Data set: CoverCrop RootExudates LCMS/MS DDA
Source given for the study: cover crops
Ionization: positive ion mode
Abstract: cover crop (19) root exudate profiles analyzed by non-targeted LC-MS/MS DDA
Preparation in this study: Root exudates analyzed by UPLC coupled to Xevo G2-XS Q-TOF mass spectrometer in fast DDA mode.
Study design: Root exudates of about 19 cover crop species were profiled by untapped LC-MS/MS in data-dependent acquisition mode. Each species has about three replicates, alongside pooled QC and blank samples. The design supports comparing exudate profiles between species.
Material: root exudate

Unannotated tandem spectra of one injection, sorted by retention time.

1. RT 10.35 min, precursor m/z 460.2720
197.042 29
212.929 38
253.193 35
256.181 40
259.153 29
262.091 65
263.127 100
279.178 56
280.745 44
291.084 32
312.227 52
313.203 32
319.232 32
331.905 38
337.724 67
343.805 30
358.008 32
378.330 32
379.328 29
387.164 30
439.020 29
460.269 36

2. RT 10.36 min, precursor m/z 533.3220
117.964 62
176.150 100
205.119 38
209.078 49
242.152 38
254.991 38
268.008 43
278.138 43
291.193 45
296.061 38
317.266 47
327.061 60
339.164 43
372.167 40
385.165 45
406.160 40
435.254 40
451.176 43
487.349 57
493.952 45
512.305 40
525.760 43

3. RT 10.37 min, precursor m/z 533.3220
87.045 48
123.937 40
142.954 90
172.098 40
192.950 100
262.169 46
267.099 44
268.266 40
268.980 64
273.138 54
279.197 38
299.158 38
384.102 40
403.333 42
447.264 44
452.118 54
452.176 40
493.038 48
493.288 56
498.447 40
513.103 48
516.376 48

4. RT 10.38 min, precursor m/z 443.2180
121.101 38
125.100 58
166.978 43
182.070 40
182.976 38
186.982 40
193.067 38
235.825 51
241.178 40
245.173 38
259.113 38
278.249 41
328.309 40
353.153 45
361.858 100
362.860 72
363.043 49
385.173 40
385.295 86
385.313 94
403.148 41
405.350 47

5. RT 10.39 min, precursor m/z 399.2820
123.119 31
126.966 27
175.148 27
192.181 33
204.976 27
205.045 28
207.101 43
229.052 34
231.080 45
235.169 36
273.168 31
284.160 37
299.224 36
300.164 28
302.926 33
315.164 28
317.240 30
319.193 27
321.787 31
357.142 28
359.184 31
399.286 100

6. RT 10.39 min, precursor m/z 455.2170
91.050 28
99.084 43
149.130 33
157.130 100
182.117 34
201.168 30
215.197 33
233.232 42
277.177 34
282.278 34
286.115 37
287.088 28
344.388 36
374.185 30
374.204 45
396.267 61
397.233 33
414.269 39
417.300 39
427.218 30
437.303 31
438.312 33

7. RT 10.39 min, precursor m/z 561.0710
112.110 39
117.098 39
139.119 79
151.153 56
190.131 42
209.147 32
233.074 32
291.119 40
333.217 100
394.148 39
403.177 44
436.147 35
442.334 49
475.150 32
479.063 91
497.320 72
500.270 37
502.176 42
515.444 72
521.314 32
532.821 46
533.328 47

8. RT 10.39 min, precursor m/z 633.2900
243.948 45
245.082 31
245.114 33
274.871 38
348.156 75
361.879 34
373.183 38
403.229 42
423.170 48
449.242 47
455.920 33
474.400 45
491.288 44
515.323 36
519.989 33
531.972 78
557.245 100
563.368 33
573.403 86
593.427 33
608.296 36
619.985 50

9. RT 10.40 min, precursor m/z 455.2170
121.096 34
123.085 44
131.088 60
151.106 32
164.103 32
171.016 35
185.133 37
209.115 32
244.090 37
267.209 37
282.274 94
283.264 69
298.313 32
304.247 37
332.740 40
334.993 34
357.197 32
373.205 100
374.297 37
379.208 50
415.273 81
437.338 40

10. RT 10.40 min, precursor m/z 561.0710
123.040 36
133.082 32
178.957 49
203.102 100
217.195 36
250.087 41
270.073 39
277.002 44
277.218 32
307.082 31
418.350 63
439.979 61
461.712 31
478.120 44
520.351 39
521.132 32
521.265 31
526.846 32
547.800 42

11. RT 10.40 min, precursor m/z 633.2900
103.072 46
145.098 67
189.051 43
271.956 43
280.155 100
346.245 43
351.201 52
361.209 43
371.160 46
393.203 61
395.182 52
403.228 72
441.272 43
457.961 50
476.191 61
481.015 50
481.282 56
495.126 46
501.898 59
508.277 65
551.131 61
589.170 56

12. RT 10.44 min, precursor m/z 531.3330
95.088 52
100.111 50
113.058 37
139.114 52
164.921 56
209.107 44
212.148 71
259.079 42
265.120 40
328.992 100
329.851 71
357.240 58
358.002 37
398.828 50
444.300 42
445.159 48
451.312 40
465.729 44
466.810 58
491.290 87
504.340 62
522.338 44
